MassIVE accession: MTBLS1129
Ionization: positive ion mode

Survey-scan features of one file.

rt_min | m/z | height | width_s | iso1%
7.68 | 393.199 | 1.6e4 | 3 | 18
7.68 | 793.546 | 1.5e4 | 3 | -
7.68 | 782.851 | 1.5e4 | 3 | -
7.68 | 666.483 | 1.4e4 | 3 | 37
7.68 | 830.562 | 1.3e4 | 3 | 40
7.68 | 790.565 | 1.2e4 | 4 | 38
7.68 | 707.377 | 1.2e4 | 3 | -
7.68 | 742.534 | 1.1e4 | 4 | -
7.68 | 639.389 | 1.1e4 | 3 | 39
7.68 | 816.587 | 1.0e4 | 3 | 47
7.68 | 728.523 | 9.6e3 | 3 | 40
7.68 | 344.238 | 9.0e3 | 2 | -
7.68 | 175.147 | 8.7e3 | 3 | -
7.68 | 876.562 | 8.4e3 | 3 | 42
7.68 | 740.553 | 8.1e3 | 3 | -
7.68 | 780.836 | 7.9e3 | 2 | -
7.68 | 161.132 | 7.7e3 | 3 | -
7.68 | 189.163 | 7.1e3 | 3 | -
7.68 | 193.158 | 6.8e3 | 4 | -
7.68 | 149.132 | 6.4e3 | 2 | -
7.68 | 147.116 | 6.3e3 | 3 | -
7.68 | 769.554 | 5.8e3 | 3 | -
7.68 | 179.142 | 5.7e3 | 4 | -
7.68 | 133.101 | 5.4e3 | 1 | -
7.68 | 752.516 | 5.0e3 | 20 | -
7.68 | 721.476 | 4.8e3 | 3 | -
7.68 | 746.594 | 4.7e3 | 3 | -
7.68 | 414.267 | 4.6e3 | 18 | -
7.68 | 709.369 | 4.5e3 | 3 | 42
7.68 | 334.162 | 4.5e3 | 4 | -
7.68 | 812.607 | 4.4e3 | 14 | -
7.68 | 403.284 | 4.4e3 | 3 | -
7.68 | 743.554 | 4.2e3 | 4 | -
7.68 | 105.069 | 4.2e3 | 3 | -
7.68 | 711.539 | 4.1e3 | 3 | 54
7.68 | 165.127 | 4.0e3 | 3 | -
7.68 | 796.624 | 3.9e3 | 4 | 42
7.68 | 941.600 | 3.7e3 | 2 | -
7.68 | 91.054 | 3.5e3 | 3 | -
7.68 | 778.535 | 3.4e3 | 3 | -
7.68 | 747.488 | 3.2e3 | 4 | -
7.69 | 794.561 | 1.6e4 | 3 | 26
7.69 | 461.187 | 1.0e4 | 3 | 20
7.69 | 344.243 | 8.4e3 | 3 | 38
7.69 | 437.193 | 7.9e3 | 36 | 24
7.69 | 822.526 | 7.2e3 | 4 | 41
7.69 | 341.161 | 6.7e3 | 4 | -
7.69 | 207.174 | 5.8e3 | 3 | -
7.69 | 163.148 | 5.4e3 | 3 | -
7.69 | 775.357 | 3.7e3 | 2 | -
7.69 | 109.101 | 3.5e3 | 1 | -
7.69 | 858.590 | 3.5e3 | 3 | -
7.69 | 874.549 | 5.6e3 | 4 | 39
7.69 | 723.493 | 5.4e3 | 4 | -
7.69 | 775.365 | 3.7e3 | 3 | -
7.70 | 229.142 | 5.3e3 | 3 | -
7.70 | 709.483 | 4.0e3 | 3 | -
7.71 | 261.130 | 7.6e3 | 17 | -
7.73 | 313.273 | 8.4e3 | 3 | 23
7.74 | 133.063 | 3.9e3 | 14 | -
7.74 | 768.578 | 5.4e3 | 2 | -
7.74 | 603.530 | 4.8e3 | 7 | -
7.74 | 247.167 | 3.4e3 | 3 | -
7.76 | 220.026 | 3.3e3 | 2 | -
7.77 | 460.269 | 4.0e3 | 6 | -
7.78 | 560.417 | 4.0e3 | 1 | -
7.78 | 384.307 | 3.9e3 | 11 | -
7.78 | 220.023 | 3.3e3 | 3 | -
7.79 | 788.620 | 6.8e3 | 3 | -
7.79 | 338.341 | 5.9e3 | 26 | -
7.79 | 210.129 | 3.3e3 | 3 | -
7.79 | 478.327 | 3.2e3 | 13 | -
7.80 | 471.333 | 4.3e3 | 10 | -
7.80 | 356.315 | 2.1e4 | 3 | 25
7.80 | 378.298 | 4.3e3 | 4 | -
7.81 | 375.225 | 1.7e4 | 3 | 24
7.81 | 387.181 | 6.2e3 | 3 | 24
7.81 | 166.104 | 5.9e3 | 4 | -
7.81 | 100.510 | 5.8e3 | 25 | -
7.82 | 746.572 | 5.2e3 | 22 | -
7.82 | 236.073 | 5.0e3 | 3 | -
7.82 | 515.357 | 3.5e3 | 87 | -
7.83 | 460.277 | 3.5e3 | 2 | -
7.84 | 345.213 | 7.1e3 | 3 | -
7.84 | 706.539 | 3.6e3 | 8 | 47
7.84 | 866.518 | 3.4e3 | 13 | -
7.84 | 351.225 | 1.6e4 | 3 | 18
7.84 | 289.254 | 8.8e3 | 3 | 23
7.84 | 834.591 | 4.6e3 | 7 | -
7.85 | 282.277 | 4.0e3 | 3 | -
7.85 | 419.220 | 3.6e3 | 2 | -
7.86 | 382.329 | 1.3e4 | 4 | 27
7.86 | 218.148 | 4.1e3 | 3 | -
7.87 | 371.098 | 5.1e3 | 3 | -
7.87 | 167.988 | 4.7e3 | 31 | -
7.87 | 355.068 | 4.2e3 | 3 | 37
7.87 | 814.688 | 3.9e3 | 29 | -
7.87 | 559.131 | 1.2e4 | 3 | 48
7.87 | 371.102 | 5.3e3 | 3 | -
7.87 | 220.026 | 3.9e3 | 6 | -
7.88 | 165.989 | 1.1e4 | 98 | -
7.88 | 866.528 | 3.2e3 | 3 | -
7.88 | 98.961 | 1.8e4 | 25 | -
7.88 | 184.986 | 1.5e4 | 32 | -
7.88 | 140.997 | 1.5e4 | 33 | -
7.88 | 371.262 | 3.8e3 | 9 | -
7.89 | 99.513 | 1.3e4 | 25 | -
7.89 | 143.959 | 1.0e4 | 24 | -
7.89 | 142.988 | 6.4e3 | 26 | -
7.89 | 69.994 | 4.6e3 | 24 | -
7.89 | 145.954 | 4.4e3 | 25 | -
7.89 | 603.533 | 4.0e3 | 17 | -
7.89 | 91.008 | 3.9e3 | 24 | -
7.89 | 89.507 | 3.1e3 | 43 | -
7.89 | 812.609 | 3.7e3 | 13 | -
7.89 | 230.141 | 3.4e3 | 3 | -
7.89 | 604.434 | 3.2e3 | 16 | -
7.90 | 383.206 | 4.9e3 | 6 | -
7.90 | 824.538 | 3.2e3 | 5 | -
7.90 | 91.505 | 1.8e4 | 24 | -
7.90 | 100.957 | 7.5e3 | 24 | -
7.90 | 752.522 | 3.9e3 | 4 | -
7.91 | 785.577 | 1.2e4 | 3 | -
7.91 | 516.386 | 6.3e3 | 16 | -
7.92 | 406.265 | 7.1e3 | 31 | -
7.93 | 261.130 | 8.7e3 | 10 | -
7.93 | 247.167 | 4.7e3 | 9 | -
7.93 | 248.055 | 3.2e3 | 6 | -
7.93 | 186.980 | 6.3e3 | 25 | -
7.93 | 560.413 | 4.9e3 | 17 | -
7.94 | 604.443 | 3.6e3 | 3 | -
7.94 | 893.555 | 3.2e3 | 21 | -
7.94 | 793.547 | 3.4e3 | 13 | -
7.95 | 428.335 | 1.1e4 | 13 | -
7.95 | 472.361 | 9.0e3 | 21 | -
7.95 | 404.316 | 5.1e3 | 3 | -
7.95 | 218.151 | 3.9e3 | 3 | -
7.95 | 752.513 | 3.6e3 | 2 | -
7.95 | 104.107 | 3.6e3 | 23 | -
7.96 | 217.104 | 1.1e4 | 37 | -
7.96 | 261.133 | 8.7e3 | 3 | -
7.96 | 667.556 | 8.1e3 | 3 | 45
7.96 | 247.163 | 4.7e3 | 2 | -
7.96 | 284.910 | 3.8e3 | 30 | -
7.96 | 138.102 | 5.8e3 | 18 | -
7.96 | 111.091 | 5.0e3 | 6 | -
7.97 | 229.142 | 8.2e3 | 10 | -
7.97 | 604.438 | 3.3e3 | 8 | -
7.98 | 280.098 | 4.5e3 | 3 | -
7.99 | 307.262 | 5.4e3 | 3 | -
7.99 | 343.789 | 5.3e3 | 16 | -
7.99 | 363.183 | 3.9e3 | 3 | -
7.99 | 414.267 | 3.5e3 | 4 | -
7.99 | 370.330 | 6.2e3 | 4 | -
8.00 | 391.197 | 4.8e3 | 3 | -
8.00 | 351.229 | 3.8e3 | 3 | -
8.00 | 389.199 | 1.3e4 | 3 | -
8.00 | 378.244 | 3.4e3 | 3 | -
8.01 | 332.331 | 1.7e4 | 1 | -
8.01 | 393.212 | 1.0e4 | 1 | -
8.01 | 310.313 | 8.9e3 | 2 | -
8.01 | 453.164 | 4.2e3 | 2 | -
8.01 | 111.020 | 5.5e3 | 2 | -
8.01 | 387.197 | 4.1e3 | 3 | -
8.01 | 400.304 | 4.0e3 | 42 | -
8.01 | 230.138 | 3.3e3 | 7 | -
8.01 | 466.534 | 3.2e3 | 4 | -
8.02 | 787.602 | 1.7e4 | 51 | -
8.02 | 733.554 | 8.1e3 | 48 | 39
8.02 | 406.538 | 4.3e3 | 3 | -
8.02 | 460.269 | 4.0e3 | 14 | -
8.02 | 360.322 | 3.9e3 | 6 | -
8.02 | 422.301 | 9.7e3 | 6 | -
8.02 | 746.576 | 4.8e3 | 4 | -
8.02 | 321.314 | 3.3e3 | 6 | -
8.03 | 705.581 | 1.9e4 | 47 | -
8.03 | 284.910 | 3.2e3 | 7 | -
8.04 | 396.346 | 4.1e3 | 4 | -
8.04 | 230.141 | 3.4e3 | 3 | -
8.04 | 516.384 | 5.7e3 | 4 | -
8.04 | 111.091 | 5.0e3 | 3 | -
8.04 | 812.606 | 3.7e3 | 15 | -
8.04 | 248.055 | 3.7e3 | 2 | -
8.06 | 746.568 | 5.2e3 | 3 | -
8.07 | 762.589 | 9.3e3 | 55 | -
8.07 | 868.543 | 4.4e3 | 35 | -
8.07 | 421.232 | 3.1e3 | 20 | -
8.07 | 706.588 | 4.3e3 | 4 | -
8.07 | 605.556 | 4.1e3 | 1 | -
8.07 | 866.526 | 3.8e3 | 12 | -
8.08 | 825.478 | 4.6e3 | 28 | -
8.08 | 395.220 | 2.1e4 | 3 | 21
8.08 | 354.285 | 6.9e3 | 32 | -
8.08 | 834.597 | 6.0e3 | 9 | -
8.08 | 393.216 | 4.1e3 | 4 | 24
8.08 | 824.552 | 3.2e3 | 2 | -
8.09 | 867.539 | 1.0e4 | 34 | -
8.10 | 166.102 | 5.5e3 | 2 | -
8.10 | 421.226 | 3.2e3 | 2 | -
8.11 | 383.202 | 9.4e3 | 14 | -
8.12 | 111.020 | 4.5e3 | 5 | -
8.12 | 341.178 | 5.1e3 | 4 | -
8.12 | 866.518 | 3.9e3 | 4 | -
8.13 | 865.523 | 7.1e3 | 37 | 60
8.13 | 724.513 | 5.1e3 | 4 | -
8.13 | 341.183 | 5.0e3 | 5 | -
8.13 | 218.148 | 4.4e3 | 1 | -
8.13 | 670.422 | 4.3e3 | 17 | 24
8.13 | 793.547 | 1.3e4 | 3 | -
8.13 | 301.074 | 1.1e4 | 11 | 19
8.13 | 796.519 | 1.1e4 | 8 | -
8.13 | 450.291 | 1.0e4 | 45 | -
8.13 | 382.205 | 7.5e3 | 3 | -
8.13 | 463.202 | 4.6e3 | 5 | -
8.13 | 158.153 | 4.3e3 | 77 | -
8.13 | 706.581 | 4.0e3 | 2 | -
8.13 | 557.220 | 3.6e3 | 11 | -
8.13 | 553.309 | 3.4e3 | 19 | -
8.14 | 361.235 | 2.1e4 | 62 | 22
8.14 | 625.391 | 2.1e4 | 41 | 32
8.14 | 380.209 | 2.1e4 | 4 | -
8.14 | 780.837 | 1.8e4 | 2 | -
8.14 | 666.482 | 1.8e4 | 4 | 38
8.14 | 681.577 | 1.6e4 | 3 | 44
8.14 | 816.587 | 1.6e4 | 3 | 40
8.14 | 790.565 | 1.5e4 | 3 | 36
8.14 | 339.182 | 1.5e4 | 4 | -
8.14 | 742.536 | 1.4e4 | 4 | 37
8.14 | 740.554 | 1.2e4 | 3 | -
8.14 | 792.585 | 1.1e4 | 3 | -
8.14 | 798.538 | 1.1e4 | 10 | -
8.14 | 723.494 | 9.8e3 | 3 | -
8.14 | 378.207 | 8.7e3 | 6 | 23
8.14 | 822.529 | 8.4e3 | 5 | 40
8.14 | 764.550 | 8.2e3 | 3 | 38
8.14 | 721.475 | 7.0e3 | 3 | -
8.14 | 874.550 | 6.3e3 | 4 | 37
8.14 | 247.241 | 6.3e3 | 2 | 25
8.14 | 713.442 | 6.0e3 | 40 | -
8.14 | 337.103 | 5.8e3 | 31 | -
8.14 | 724.520 | 5.7e3 | 42 | -
8.14 | 283.261 | 5.1e3 | 2 | -
8.14 | 778.533 | 4.7e3 | 2 | -
8.14 | 858.589 | 4.3e3 | 3 | -
8.14 | 471.334 | 3.8e3 | 5 | -
8.14 | 643.257 | 3.7e3 | 12 | 37
8.14 | 856.576 | 3.5e3 | 4 | 33
8.14 | 900.565 | 3.5e3 | 4 | 50
8.14 | 808.870 | 3.4e3 | 2 | -
8.14 | 752.529 | 3.3e3 | 5 | -
8.14 | 848.540 | 2.2e4 | 4 | 39
8.14 | 794.566 | 2.0e4 | 4 | 31
8.14 | 830.564 | 1.7e4 | 3 | 41
8.14 | 741.537 | 1.5e4 | 4 | -
8.14 | 876.567 | 1.1e4 | 4 | 39
8.14 | 327.226 | 8.3e3 | 4 | -
8.14 | 729.521 | 6.1e3 | 3 | 27
8.14 | 483.246 | 6.1e3 | 3 | -
8.14 | 788.559 | 5.7e3 | 2 | -
8.14 | 825.481 | 3.9e3 | 12 | -
8.14 | 770.503 | 3.6e3 | 5 | -
8.14 | 747.489 | 3.5e3 | 4 | 35
8.14 | 711.408 | 3.2e3 | 3 | -
8.15 | 651.566 | 1.2e4 | 3 | 41
8.15 | 382.210 | 7.1e3 | 2 | -
8.15 | 796.625 | 4.1e3 | 5 | 44
8.15 | 421.232 | 3.9e3 | 3 | -
8.15 | 441.299 | 3.4e3 | 11 | -
8.15 | 828.538 | 3.2e3 | 4 | 28
8.15 | 538.342 | 1.1e4 | 53 | -
8.15 | 220.026 | 5.0e3 | 13 | -
8.15 | 797.518 | 4.7e3 | 14 | -
8.16 | 893.558 | 3.7e3 | 20 | 37
8.17 | 292.114 | 3.4e3 | 14 | -
8.17 | 354.283 | 7.3e3 | 3 | -
8.17 | 230.138 | 3.3e3 | 7 | -
8.18 | 719.631 | 5.8e3 | 4 | 56
8.18 | 538.533 | 6.2e3 | 4 | 43
8.19 | 365.302 | 5.4e3 | 3 | -
8.19 | 461.264 | 5.1e3 | 11 | -
8.20 | 788.621 | 5.3e3 | 13 | -
8.20 | 706.584 | 4.2e3 | 8 | -
8.20 | 746.574 | 3.7e3 | 6 | -
8.21 | 768.575 | 5.4e3 | 3 | -
8.21 | 421.232 | 4.2e3 | 19 | -
8.21 | 494.565 | 1.0e4 | 4 | 39
8.22 | 564.551 | 3.6e3 | 4 | 43
8.22 | 194.153 | 1.9e4 | 187 | 15
8.22 | 383.203 | 1.4e4 | 18 | -
8.22 | 445.334 | 4.4e3 | 88 | -
8.22 | 218.154 | 3.6e3 | 4 | -
8.23 | 746.580 | 4.0e3 | 2 | -
8.23 | 399.251 | 3.5e3 | 11 | -
8.24 | 357.138 | 8.7e3 | 74 | -
8.24 | 354.284 | 8.3e3 | 30 | -
8.25 | 149.082 | 6.4e3 | 51 | -
8.25 | 516.387 | 5.2e3 | 31 | -
8.25 | 471.330 | 4.3e3 | 33 | -
8.25 | 568.566 | 4.1e3 | 4 | -
8.26 | 610.576 | 5.5e3 | 4 | 39
8.27 | 230.141 | 4.1e3 | 11 | -
8.28 | 460.270 | 4.1e3 | 10 | -
8.28 | 560.414 | 4.6e3 | 8 | -
8.28 | 384.308 | 4.2e3 | 14 | -
8.29 | 336.326 | 5.9e3 | 3 | -
8.29 | 245.099 | 3.3e3 | 12 | -
8.29 | 133.073 | 3.3e3 | 4 | -
8.30 | 236.070 | 6.5e3 | 38 | -
8.30 | 247.163 | 5.6e3 | 3 | -
8.30 | 280.095 | 5.2e3 | 14 | -
8.31 | 428.335 | 9.5e3 | 26 | -
8.33 | 248.059 | 3.9e3 | 3 | -
8.33 | 272.152 | 3.2e3 | 7 | -
8.34 | 236.073 | 6.2e3 | 3 | -
8.34 | 343.293 | 6.3e3 | 3 | -
8.35 | 727.567 | 1.0e4 | 7 | -
8.35 | 136.021 | 6.3e3 | 170 | -
8.36 | 230.138 | 4.1e3 | 5 | -
8.36 | 312.088 | 6.3e3 | 2 | 24
8.36 | 248.055 | 4.2e3 | 5 | -
8.37 | 312.092 | 6.7e3 | 3 | -
8.37 | 341.305 | 4.6e3 | 4 | -
8.37 | 833.589 | 3.5e3 | 2 | -
8.38 | 685.438 | 8.4e3 | 3 | 48
8.38 | 633.148 | 4.4e3 | 2 | 53
8.38 | 218.151 | 3.6e3 | 6 | -
8.39 | 220.026 | 5.9e3 | 9 | -
8.39 | 177.112 | 3.7e3 | 41 | -
8.40 | 236.070 | 6.4e3 | 4 | -
8.40 | 189.113 | 5.1e3 | 136 | -
8.40 | 460.271 | 3.6e3 | 11 | -
8.40 | 230.141 | 4.2e3 | 5 | -
8.41 | 709.510 | 7.9e3 | 13 | -
8.41 | 522.598 | 1.3e4 | 4 | 36
8.41 | 152.118 | 3.2e3 | 5 | -
8.43 | 663.452 | 1.4e4 | 15 | -
8.43 | 150.102 | 6.2e3 | 49 | -
8.43 | 220.023 | 5.6e3 | 4 | -
8.43 | 820.609 | 3.9e3 | 4 | 46
8.44 | 383.207 | 8.3e3 | 2 | -
8.44 | 472.363 | 6.8e3 | 9 | -
8.44 | 776.589 | 6.6e3 | 4 | -
8.44 | 811.597 | 3.2e3 | 4 | -
8.45 | 384.314 | 3.3e3 | 2 | -
8.46 | 733.564 | 8.4e3 | 1 | 43
8.46 | 737.518 | 6.2e3 | 4 | 35
8.47 | 383.204 | 7.8e3 | 17 | -
8.47 | 638.606 | 4.2e3 | 5 | 45
8.48 | 688.533 | 2.1e4 | 2 | 35
8.48 | 693.489 | 1.0e4 | 4 | 39
8.48 | 220.023 | 6.0e3 | 3 | -
8.50 | 649.464 | 1.9e4 | 4 | 34
8.50 | 247.167 | 7.0e3 | 13 | -
8.51 | 332.331 | 1.5e4 | 2 | -
8.51 | 241.883 | 9.0e3 | 2 | -
8.51 | 280.095 | 8.3e3 | 17 | -
8.51 | 366.374 | 8.2e3 | 1 | -
8.51 | 316.931 | 7.1e3 | 1 | -
8.51 | 167.991 | 6.0e3 | 3 | -
8.51 | 285.302 | 5.1e3 | 3 | -
8.51 | 262.131 | 3.9e3 | 1 | -
8.51 | 225.197 | 3.2e3 | 4 | -
8.51 | 471.333 | 5.0e3 | 10 | -
8.51 | 248.055 | 4.9e3 | 3 | -
8.52 | 556.457 | 2.0e4 | 4 | 35
8.52 | 473.360 | 1.8e4 | 4 | 29
8.52 | 540.463 | 1.2e4 | 4 | 36
8.52 | 584.489 | 9.7e3 | 4 | 44
8.52 | 577.412 | 7.5e3 | 15 | -
8.52 | 427.304 | 7.5e3 | 81 | -
8.52 | 512.430 | 7.4e3 | 4 | 34
8.52 | 705.586 | 5.1e3 | 8 | -
8.52 | 271.154 | 3.9e3 | 2 | -
8.52 | 218.151 | 3.7e3 | 3 | -
8.52 | 236.070 | 6.9e3 | 26 | -
8.53 | 709.507 | 6.1e3 | 7 | -
8.53 | 359.240 | 8.2e3 | 83 | -
8.54 | 472.366 | 6.0e3 | 2 | -
8.54 | 245.099 | 3.6e3 | 7 | -
8.55 | 261.130 | 1.3e4 | 36 | -
8.55 | 218.148 | 3.6e3 | 9 | -
8.55 | 867.548 | 3.2e3 | 3 | -
8.55 | 425.214 | 1.3e4 | 66 | 23
8.55 | 538.342 | 5.4e3 | 10 | -
8.55 | 177.110 | 3.7e3 | 2 | -
8.57 | 230.141 | 4.1e3 | 6 | -
8.58 | 669.417 | 4.2e3 | 18 | -
8.58 | 220.023 | 7.1e3 | 8 | -
8.59 | 429.239 | 1.1e4 | 4 | 25
8.59 | 413.635 | 6.9e3 | 2 | -
8.59 | 121.028 | 4.8e3 | 3 | -
8.59 | 167.033 | 4.7e3 | 3 | -
8.59 | 149.023 | 1.8e4 | 3 | -
8.59 | 230.138 | 4.3e3 | 2 | -
8.60 | 349.183 | 4.7e3 | 86 | -
8.61 | 165.112 | 5.4e3 | 37 | -
8.61 | 158.963 | 4.1e3 | 44 | -
8.62 | 261.133 | 1.3e4 | 4 | -
8.62 | 152.117 | 3.6e3 | 14 | -
8.62 | 247.167 | 6.8e3 | 6 | -
